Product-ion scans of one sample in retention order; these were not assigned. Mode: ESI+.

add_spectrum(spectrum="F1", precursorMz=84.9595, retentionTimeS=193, ions=[
    (84.960,100),
    (85.029,2),
    (85.040,13),
    (85.047,2),
    (85.076,8),
    (85.084,1)
])

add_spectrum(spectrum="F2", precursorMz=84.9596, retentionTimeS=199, ions=[
    (84.960,100),
    (85.028,6),
    (85.040,15),
    (85.047,3),
    (85.065,2),
    (85.076,14)
])

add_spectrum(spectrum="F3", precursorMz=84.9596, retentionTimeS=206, ions=[
    (84.960,100),
    (85.028,3),
    (85.040,12),
    (85.048,2),
    (85.065,2),
    (85.076,11),
    (85.084,2)
])

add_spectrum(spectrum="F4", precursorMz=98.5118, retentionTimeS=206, ions=[
    (77.999,6),
    (81.045,4),
    (81.070,8),
    (87.004,100),
    (90.948,18),
    (96.009,8)
])

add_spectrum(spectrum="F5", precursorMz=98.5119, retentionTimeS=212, ions=[
    (77.999,15),
    (87.004,100),
    (90.948,21)
])

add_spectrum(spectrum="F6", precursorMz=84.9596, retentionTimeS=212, ions=[
    (84.960,100),
    (85.028,3),
    (85.040,15),
    (85.076,11),
    (85.084,2)
])

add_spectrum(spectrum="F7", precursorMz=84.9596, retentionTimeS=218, ions=[
    (82.928,2),
    (84.960,100)
])

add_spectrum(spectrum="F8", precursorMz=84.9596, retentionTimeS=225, ions=[
    (84.960,100),
    (85.028,7),
    (85.040,21),
    (85.048,4),
    (85.065,2),
    (85.076,16)
])

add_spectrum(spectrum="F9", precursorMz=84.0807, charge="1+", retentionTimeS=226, ions=[
    (81.757,4),
    (84.081,100)
])

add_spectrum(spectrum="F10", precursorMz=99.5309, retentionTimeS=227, ions=[
    (81.045,38),
    (81.070,52),
    (82.029,54),
    (82.065,100),
    (83.013,35),
    (88.004,48),
    (97.009,29)
])

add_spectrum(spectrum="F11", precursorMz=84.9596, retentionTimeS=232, ions=[
    (84.960,100),
    (85.028,9),
    (85.040,27),
    (85.048,4),
    (85.076,17)
])

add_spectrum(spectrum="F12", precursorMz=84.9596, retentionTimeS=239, ions=[
    (84.960,100),
    (85.029,7),
    (85.040,48),
    (85.048,15),
    (85.076,42)
])

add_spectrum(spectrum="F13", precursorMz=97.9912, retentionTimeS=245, ions=[
    (79.054,7),
    (87.004,100),
    (90.948,37)
])

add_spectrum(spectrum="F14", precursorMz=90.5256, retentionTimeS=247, ions=[
    (79.018,100),
    (88.023,21)
])

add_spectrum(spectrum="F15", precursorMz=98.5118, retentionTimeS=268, ions=[
    (81.045,12),
    (87.004,100),
    (90.948,20),
    (96.009,6)
])

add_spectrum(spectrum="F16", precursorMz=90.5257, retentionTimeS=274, ions=[
    (78.046,15),
    (79.018,100),
    (88.004,21)
])

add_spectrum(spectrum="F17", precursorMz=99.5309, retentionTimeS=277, ions=[
    (81.045,36),
    (81.070,50),
    (82.029,100),
    (82.065,95),
    (83.013,44),
    (83.086,25),
    (88.004,82)
])

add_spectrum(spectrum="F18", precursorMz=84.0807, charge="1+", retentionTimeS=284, ions=[
    (76.910,5),
    (84.081,100)
])

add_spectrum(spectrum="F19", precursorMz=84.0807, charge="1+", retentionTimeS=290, ions=[
    (84.044,100),
    (84.081,34),
    (84.384,2)
])

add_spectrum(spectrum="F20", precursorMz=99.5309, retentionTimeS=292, ions=[
    (81.045,31),
    (81.070,34),
    (82.029,89),
    (82.065,100),
    (83.013,97),
    (83.049,36),
    (83.086,40),
    (88.004,48),
    (97.009,38)
])

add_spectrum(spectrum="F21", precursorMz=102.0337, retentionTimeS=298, ions=[
    (79.018,100),
    (84.044,51),
    (85.028,18),
    (88.023,39)
])

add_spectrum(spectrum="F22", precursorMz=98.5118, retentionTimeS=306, ions=[
    (81.045,16),
    (82.028,8),
    (87.004,100),
    (90.947,14)
])

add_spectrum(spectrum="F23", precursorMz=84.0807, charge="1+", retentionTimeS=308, ions=[
    (82.855,2),
    (84.044,100),
    (84.081,42)
])

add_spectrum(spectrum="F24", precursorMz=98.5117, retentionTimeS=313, ions=[
    (81.045,8),
    (87.004,100),
    (90.948,12)
])

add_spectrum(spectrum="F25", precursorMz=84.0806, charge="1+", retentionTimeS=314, ions=[
    (84.044,100),
    (84.056,16),
    (84.081,40)
])

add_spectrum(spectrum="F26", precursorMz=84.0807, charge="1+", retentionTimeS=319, ions=[
    (84.044,100),
    (84.055,14),
    (84.081,50)
])

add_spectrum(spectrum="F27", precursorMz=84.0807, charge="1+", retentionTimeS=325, ions=[
    (84.044,100),
    (84.081,53)
])

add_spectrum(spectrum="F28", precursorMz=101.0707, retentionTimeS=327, ions=[
    (85.240,6),
    (92.489,6),
    (98.189,6),
    (99.226,6),
    (101.071,100)
])

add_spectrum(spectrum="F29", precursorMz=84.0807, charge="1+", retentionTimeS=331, ions=[
    (83.901,3),
    (84.045,100),
    (84.056,13),
    (84.081,54)
])

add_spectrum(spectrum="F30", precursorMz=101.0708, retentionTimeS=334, ions=[
    (92.630,5),
    (101.071,100)
])

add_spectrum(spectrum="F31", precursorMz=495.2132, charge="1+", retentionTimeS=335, ions=[
    (85.099,3),
    (87.896,3),
    (275.312,3),
    (452.195,46),
    (470.889,3),
    (495.214,100)
])

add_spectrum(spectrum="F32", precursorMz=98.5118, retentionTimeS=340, ions=[
    (81.045,16),
    (87.004,100),
    (90.948,15)
])

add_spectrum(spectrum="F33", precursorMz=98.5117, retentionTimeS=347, ions=[
    (81.044,27),
    (87.004,100)
])

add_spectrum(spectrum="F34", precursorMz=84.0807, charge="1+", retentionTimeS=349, ions=[
    (84.044,100),
    (84.056,19),
    (84.081,62)
])

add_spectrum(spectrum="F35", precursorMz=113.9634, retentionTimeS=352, ions=[
    (79.055,4),
    (81.996,17),
    (86.060,9),
    (90.947,7),
    (91.001,100),
    (96.081,2),
    (100.006,7)
])

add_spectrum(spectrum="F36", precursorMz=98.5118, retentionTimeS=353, ions=[
    (81.045,28),
    (87.004,100),
    (90.948,23),
    (93.995,23)
])

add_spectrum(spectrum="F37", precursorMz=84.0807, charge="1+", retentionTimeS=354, ions=[
    (75.570,5),
    (84.081,100)
])

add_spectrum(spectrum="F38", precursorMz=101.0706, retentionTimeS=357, ions=[
    (83.069,4),
    (101.071,100)
])

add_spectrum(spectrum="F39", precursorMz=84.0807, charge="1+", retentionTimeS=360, ions=[
    (83.524,4),
    (84.044,100),
    (84.056,23),
    (84.081,63)
])

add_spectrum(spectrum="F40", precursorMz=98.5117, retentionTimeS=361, ions=[
    (81.044,67),
    (87.004,100)
])

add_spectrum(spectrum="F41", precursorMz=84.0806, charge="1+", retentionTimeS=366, ions=[
    (84.044,100),
    (84.056,20),
    (84.081,61)
])

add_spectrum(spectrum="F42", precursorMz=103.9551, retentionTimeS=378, ions=[
    (86.060,100),
    (87.044,18)
])

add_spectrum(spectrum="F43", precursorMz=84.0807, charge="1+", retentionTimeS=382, ions=[
    (84.044,100),
    (84.056,30),
    (84.064,18),
    (84.081,88)
])

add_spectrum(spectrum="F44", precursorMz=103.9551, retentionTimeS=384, ions=[
    (86.060,100),
    (87.044,17),
    (103.956,11)
])

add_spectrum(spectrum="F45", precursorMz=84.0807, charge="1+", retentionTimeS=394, ions=[
    (84.044,100),
    (84.055,41),
    (84.064,24),
    (84.081,92)
])

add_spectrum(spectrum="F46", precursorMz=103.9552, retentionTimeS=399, ions=[
    (76.889,14),
    (86.060,100),
    (87.044,19),
    (93.892,13)
])

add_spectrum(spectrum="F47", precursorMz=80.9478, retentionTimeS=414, ions=[
    (80.948,100),
    (81.045,84),
    (81.070,10)
])

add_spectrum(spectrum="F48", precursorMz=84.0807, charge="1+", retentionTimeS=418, ions=[
    (84.044,56),
    (84.056,55),
    (84.064,37),
    (84.081,100)
])

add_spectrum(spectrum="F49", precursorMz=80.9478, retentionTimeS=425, ions=[
    (80.341,4),
    (80.948,100),
    (81.045,75),
    (81.070,11)
])

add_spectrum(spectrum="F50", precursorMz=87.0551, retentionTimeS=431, ions=[
    (87.055,100),
    (87.063,18),
    (87.092,12)
])

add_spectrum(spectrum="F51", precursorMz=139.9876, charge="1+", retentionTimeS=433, ions=[
    (82.065,2),
    (98.071,3),
    (98.961,11),
    (116.972,100),
    (136.914,2),
    (139.988,4)
])

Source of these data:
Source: Homo sapiens
MS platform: Q Exactive
Preparation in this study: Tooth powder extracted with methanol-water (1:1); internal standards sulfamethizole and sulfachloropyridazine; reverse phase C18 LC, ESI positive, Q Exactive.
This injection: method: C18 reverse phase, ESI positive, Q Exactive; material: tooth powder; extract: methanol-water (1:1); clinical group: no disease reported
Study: phase2 1000 teeth
Tags: Teeth, Stains
Repository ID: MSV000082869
